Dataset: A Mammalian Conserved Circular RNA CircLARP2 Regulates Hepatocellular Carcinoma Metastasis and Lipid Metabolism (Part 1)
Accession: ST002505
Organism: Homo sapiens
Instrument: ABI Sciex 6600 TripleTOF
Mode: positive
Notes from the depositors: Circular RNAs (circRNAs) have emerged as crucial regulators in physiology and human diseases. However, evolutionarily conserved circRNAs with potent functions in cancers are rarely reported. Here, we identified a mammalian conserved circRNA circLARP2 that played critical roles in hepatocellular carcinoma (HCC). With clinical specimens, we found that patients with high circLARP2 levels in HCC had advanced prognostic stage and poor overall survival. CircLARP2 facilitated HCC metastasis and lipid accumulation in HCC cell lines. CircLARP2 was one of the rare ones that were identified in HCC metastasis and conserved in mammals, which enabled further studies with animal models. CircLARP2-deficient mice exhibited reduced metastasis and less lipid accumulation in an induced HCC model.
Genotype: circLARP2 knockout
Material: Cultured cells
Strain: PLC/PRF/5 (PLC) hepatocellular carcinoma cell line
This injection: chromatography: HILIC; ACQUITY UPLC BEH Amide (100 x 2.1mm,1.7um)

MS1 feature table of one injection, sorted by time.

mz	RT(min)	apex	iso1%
479.243	7.20	6.8e3	22
284.085	7.20	5.0e3	-
488.137	7.20	3.3e3	-
300.056	7.20	3.0e3	-
295.094	7.22	6.4e3	-
320.033	7.22	5.5e3	-
262.105	7.22	5.2e3	-
433.200	7.22	4.9e3	-
442.146	7.22	4.6e3	24
611.087	7.22	3.3e3	-
464.129	7.22	3.2e3	-
298.099	7.22	2.7e3	-
474.289	7.22	2.6e3	30
527.157	7.23	6.3e3	-
307.101	7.23	2.3e3	-
810.129	7.24	1.2e4	29
405.567	7.24	5.8e3	33
358.206	7.24	3.2e3	-
832.112	7.24	3.1e3	35
605.229	7.24	2.8e3	-
472.274	7.24	2.6e3	-
375.224	7.24	2.6e3	-
586.030	7.26	3.5e3	-
488.235	7.26	3.0e3	-
368.153	7.26	2.4e3	-
298.051	7.27	1.9e4	-
265.110	7.27	3.3e3	-
373.170	7.27	3.2e3	-
355.071	7.27	3.0e3	-
286.660	7.27	2.6e3	-
656.201	7.27	2.5e3	-
235.093	7.28	1.5e4	-
276.118	7.28	1.4e4	18
259.112	7.28	6.3e3	29
221.078	7.28	5.5e3	-
784.061	7.28	5.1e3	-
310.114	7.28	4.6e3	-
124.999	7.28	4.0e3	-
294.154	7.28	3.3e3	23
807.399	7.28	3.2e3	72
252.105	7.28	2.9e3	-
274.094	7.28	2.7e3	-
367.062	7.28	2.7e3	-
1000.502	7.28	2.5e3	-
702.070	7.28	2.3e3	-
232.082	7.29	1.5e4	12
686.094	7.29	1.5e4	27
250.093	7.29	1.4e4	16
234.089	7.29	1.3e4	-
136.061	7.29	1.2e4	-
375.186	7.29	1.1e4	-
248.089	7.29	9.9e3	-
262.051	7.29	9.6e3	-
329.144	7.29	9.5e3	23
213.015	7.29	7.2e3	-
444.088	7.29	7.0e3	-
305.147	7.29	6.8e3	-
667.118	7.29	6.7e3	-
638.086	7.29	4.8e3	-
258.663	7.29	4.8e3	41
801.444	7.29	4.8e3	52
336.142	7.29	4.1e3	-
580.024	7.29	3.7e3	-
546.035	7.29	3.7e3	-
662.046	7.29	3.4e3	-
249.109	7.29	3.2e3	-
516.317	7.29	3.0e3	35
620.075	7.29	2.6e3	-
399.186	7.29	2.5e3	-
302.134	7.29	2.4e3	-
288.117	7.29	2.4e3	-
285.119	7.30	1.0e4	-
292.104	7.30	4.8e3	-
359.156	7.30	4.7e3	-
365.134	7.30	3.9e3	-
280.139	7.30	3.6e3	-
246.096	7.30	3.4e3	-
296.115	7.30	3.1e3	-
231.059	7.30	2.7e3	-
299.055	7.30	2.5e3	-
318.128	7.30	2.4e3	-
264.107	7.32	1.3e4	-
282.118	7.32	1.2e4	-
339.139	7.32	7.8e3	-
133.060	7.32	5.1e3	-
247.095	7.32	4.0e3	-
385.169	7.32	3.5e3	-
293.095	7.32	2.8e3	-
245.040	7.32	2.8e3	-
651.096	7.32	2.8e3	-
336.074	7.33	1.6e4	-
405.198	7.33	1.2e4	26
529.058	7.33	8.3e3	22
220.082	7.33	7.7e3	-
357.053	7.33	6.1e3	-
245.077	7.33	4.2e3	-
290.098	7.33	3.4e3	-
284.080	7.33	2.9e3	-
338.071	7.33	2.5e3	-
1068.108	7.33	2.5e3	46
565.134	7.34	5.7e3	34
357.056	7.34	5.1e3	-
422.032	7.35	1.3e4	11
625.113	7.35	1.2e4	24
303.137	7.35	8.9e3	19
261.035	7.35	7.2e3	-
109.027	7.35	6.8e3	-
338.340	7.35	5.9e3	38
222.097	7.35	3.3e3	-
572.064	7.35	2.9e3	-
503.185	7.35	2.5e3	42
826.035	7.35	2.5e3	29
1034.068	7.35	2.3e3	-
809.009	7.36	1.9e4	22
249.053	7.36	1.2e4	15
98.060	7.36	1.1e4	-
830.991	7.36	1.1e4	28
127.038	7.36	1.0e4	-
97.028	7.36	9.7e3	-
610.243	7.36	9.0e3	43
1012.088	7.36	6.5e3	28
150.054	7.36	6.1e3	-
646.040	7.36	5.2e3	-
538.148	7.36	5.1e3	-
84.044	7.36	4.8e3	-
811.162	7.36	3.9e3	48
389.154	7.36	3.5e3	26
80.049	7.36	3.4e3	-
325.041	7.36	3.1e3	-
292.980	7.36	3.1e3	-
307.033	7.36	3.1e3	-
149.023	7.36	3.0e3	-
274.968	7.36	2.7e3	-
112.999	7.37	1.5e4	-
108.045	7.37	7.1e3	-
420.159	7.37	6.7e3	23
257.930	7.37	6.7e3	-
442.964	7.37	6.0e3	-
192.032	7.37	2.5e3	-
257.933	7.38	6.0e3	-
852.973	7.38	3.7e3	29
472.201	7.38	2.8e3	-
292.110	7.40	4.6e3	-
440.164	7.40	2.4e3	-
652.052	7.41	5.1e3	-
310.043	7.41	4.8e3	-
425.200	7.41	3.5e3	25
342.068	7.41	3.5e3	-
452.183	7.41	3.5e3	-
333.137	7.41	2.7e3	-
359.152	7.41	2.3e3	-
569.230	7.41	2.3e3	-
483.071	7.42	8.0e3	39
965.137	7.42	5.7e3	-
652.047	7.42	5.3e3	-
350.076	7.42	4.0e3	-
378.069	7.42	2.8e3	-
343.232	7.43	2.1e4	20
591.210	7.43	4.4e3	-
833.458	7.43	4.2e3	124
250.092	7.43	3.9e3	-
296.113	7.43	3.7e3	-
365.136	7.43	3.2e3	-
376.170	7.43	3.0e3	-
267.023	7.43	2.7e3	-
387.197	7.45	1.3e4	18
285.117	7.45	1.1e4	15
818.212	7.45	3.7e3	-
511.091	7.45	3.7e3	-
451.237	7.45	3.4e3	30
465.228	7.45	3.3e3	24
840.195	7.45	2.8e3	-
415.141	7.45	2.7e3	-
345.211	7.45	2.5e3	-
400.227	7.45	2.4e3	-
742.284	7.45	2.3e3	-
641.237	7.46	4.2e3	36
682.008	7.46	3.5e3	114
574.300	7.46	2.8e3	76
370.050	7.47	6.0e3	14
818.380	7.47	5.1e3	97
870.062	7.47	3.7e3	138
547.244	7.47	3.6e3	25
358.119	7.47	3.3e3	-
320.034	7.47	2.6e3	-
399.143	7.49	1.4e4	20
175.118	7.49	1.3e4	9
191.066	7.49	1.1e4	-
134.043	7.49	5.6e3	-
318.175	7.49	3.6e3	-
195.002	7.49	3.3e3	-
862.731	7.49	3.2e3	143
206.054	7.49	2.9e3	-
232.141	7.49	2.6e3	-
544.306	7.49	2.5e3	-
271.102	7.50	9.2e3	14
330.056	7.50	5.3e3	-
345.248	7.50	4.0e3	-
93.045	7.50	3.4e3	-
95.059	7.50	2.5e3	-
648.230	7.50	2.4e3	-
112.050	7.51	2.1e4	-
615.152	7.51	1.9e4	24
314.085	7.51	1.6e4	-
729.397	7.51	1.2e4	114
274.091	7.51	1.0e4	-
362.012	7.51	9.5e3	-
173.020	7.51	7.0e3	-
484.115	7.51	6.8e3	24
637.134	7.51	5.8e3	-
483.117	7.51	4.2e3	-
521.095	7.51	3.4e3	-
347.164	7.51	2.8e3	-
427.093	7.51	2.3e3	-
499.115	7.52	1.6e4	19
292.103	7.52	5.2e3	-
426.045	7.52	3.4e3	-
938.434	7.52	2.5e3	84
307.057	7.54	1.6e4	16
942.106	7.54	1.1e4	34
289.047	7.54	7.1e3	-
235.069	7.54	2.8e3	-
180.087	7.55	1.7e4	-
778.093	7.56	1.9e4	34
567.058	7.56	1.7e4	22
589.040	7.56	1.3e4	-
809.008	7.56	1.3e4	21
274.970	7.56	8.7e3	-
382.099	7.56	6.4e3	-
167.019	7.56	4.2e3	-
415.116	7.56	3.7e3	-
292.980	7.57	1.0e4	-
989.124	7.57	7.6e3	30
97.028	7.57	6.7e3	-
307.090	7.57	4.6e3	-
852.969	7.57	4.2e3	24
294.126	7.57	3.9e3	-
882.113	7.57	3.7e3	115
262.129	7.57	3.6e3	-
830.989	7.57	3.4e3	-
442.962	7.57	3.4e3	-
366.137	7.57	2.9e3	-
367.134	7.57	2.6e3	-
532.768	7.57	2.6e3	-
90.054	7.58	2.1e4	-
325.101	7.58	1.3e4	-
136.048	7.58	1.1e4	-
270.094	7.58	8.7e3	-
505.163	7.58	5.5e3	30
749.278	7.58	5.1e3	31
482.582	7.58	4.3e3	-
456.207	7.58	3.6e3	-
249.996	7.58	3.4e3	-
343.111	7.59	1.4e4	19
469.105	7.59	1.2e4	19
211.390	7.59	9.3e3	-
234.024	7.59	8.2e3	-
123.978	7.59	7.0e3	-
350.072	7.59	7.0e3	12
550.125	7.59	6.9e3	33
227.122	7.59	6.7e3	20
800.079	7.59	6.6e3	48
231.986	7.59	5.6e3	-
387.053	7.59	5.5e3	-
122.995	7.59	5.3e3	-
406.071	7.59	4.8e3	21
381.113	7.59	4.8e3	-
465.029	7.59	4.7e3	-
1011.104	7.59	4.1e3	-
611.022	7.59	4.0e3	-
294.129	7.59	3.9e3	-
421.766	7.59	3.4e3	-
487.155	7.59	3.3e3	-
1023.004	7.59	2.8e3	-
656.090	7.59	2.7e3	-
374.093	7.59	2.6e3	-
638.021	7.60	9.0e3	23
483.041	7.60	5.1e3	-
220.078	7.60	3.3e3	-
590.044	7.60	2.6e3	51
394.125	7.60	2.5e3	-
559.103	7.62	1.8e4	19
290.019	7.62	1.3e4	13
259.130	7.62	1.0e4	-
325.042	7.62	9.9e3	-
371.264	7.62	5.3e3	33
535.084	7.62	3.4e3	-
426.049	7.62	3.1e3	-
280.136	7.62	2.9e3	-
589.277	7.62	2.5e3	-
515.199	7.63	6.3e3	-
305.095	7.63	6.2e3	-
395.107	7.63	5.5e3	-
371.261	7.63	5.4e3	33
148.060	7.63	4.9e3	-
364.700	7.63	4.2e3	32
327.075	7.63	3.5e3	-
536.077	7.63	3.3e3	-
217.015	7.63	2.9e3	-
342.068	7.63	2.8e3	-
213.124	7.63	2.7e3	-
568.137	7.63	2.5e3	-
172.060	7.64	3.8e3	-
367.107	7.64	2.6e3	-
568.129	7.64	2.5e3	-
263.122	7.65	5.3e3	-
783.888	7.65	2.3e3	102
535.078	7.66	4.5e3	-
859.277	7.66	4.3e3	-
404.092	7.66	4.1e3	-
279.686	7.66	3.2e3	45
138.055	7.67	5.3e3	-
369.223	7.67	4.1e3	-
168.064	7.67	3.1e3	-
332.558	7.67	2.9e3	-
134.043	7.67	2.9e3	-
492.238	7.69	7.9e3	25
1137.436	7.69	4.1e3	-
1134.437	7.69	3.9e3	-
347.023	7.69	3.0e3	-
756.687	7.69	2.9e3	107
313.063	7.69	2.9e3	-
1137.287	7.69	2.8e3	-
487.162	7.70	9.8e3	26
465.179	7.70	5.4e3	-
1134.578	7.70	4.2e3	-
1137.715	7.70	3.7e3	-
1134.296	7.70	3.5e3	-
1134.155	7.70	3.1e3	-
1137.863	7.70	3.1e3	-
1131.439	7.70	2.9e3	-
1134.725	7.70	2.6e3	-
455.084	7.70	2.6e3	-
992.758	7.70	2.4e3	-
992.629	7.70	2.3e3	71
1131.579	7.70	2.3e3	-
771.261	7.71	7.8e3	27
471.066	7.71	7.3e3	36
401.212	7.71	5.7e3	23
941.121	7.71	4.6e3	35
526.123	7.71	3.8e3	29
1131.297	7.71	3.2e3	-
318.175	7.71	3.1e3	-
538.080	7.71	2.6e3	-
323.089	7.71	2.4e3	-
284.052	7.73	1.9e4	11
324.044	7.73	9.9e3	-
236.150	7.73	9.6e3	29
301.168	7.73	8.0e3	19
590.087	7.73	6.1e3	19
466.011	7.73	4.3e3	-
372.222	7.73	2.7e3	-
416.212	7.73	2.3e3	-
471.290	7.74	5.7e3	34
654.093	7.74	5.4e3	27
387.196	7.74	3.6e3	-
272.173	7.74	3.2e3	-
826.167	7.74	2.9e3	85
329.189	7.74	2.6e3	-
304.161	7.75	1.9e4	16
246.181	7.75	8.0e3	-
302.062	7.75	4.8e3	-
356.074	7.75	3.4e3	-
359.190	7.77	5.9e3	23
83.060	7.77	3.9e3	-
504.178	7.77	3.6e3	-
272.169	7.77	3.5e3	-
188.175	7.78	1.1e4	13
491.068	7.78	4.4e3	40
981.128	7.78	3.0e3	-
461.232	7.78	2.5e3	-
93.044	7.78	2.5e3	-
355.151	7.78	2.4e3	-
473.146	7.79	1.6e4	23
176.036	7.79	5.1e3	-
373.204	7.79	4.6e3	32
348.135	7.79	4.4e3	-
489.119	7.79	4.3e3	-
360.137	7.79	2.7e3	-
451.165	7.81	9.8e3	22
124.086	7.81	8.4e3	-
464.233	7.81	7.6e3	22
285.167	7.81	7.1e3	41
359.193	7.81	4.9e3	-
460.102	7.81	3.5e3	-
465.180	7.81	3.0e3	-
243.026	7.82	1.6e4	8
283.019	7.82	1.3e4	-
450.015	7.82	1.2e4	13
569.324	7.82	1.1e4	33
145.048	7.82	9.8e3	-
386.996	7.82	4.1e3	-
387.257	7.82	4.0e3	35
1015.817	7.82	2.4e3	-
198.026	7.84	1.6e4	-
276.154	7.84	1.3e4	-
427.092	7.84	1.2e4	-
299.084	7.84	6.0e3	-
727.319	7.84	3.6e3	-
536.225	7.84	3.3e3	-
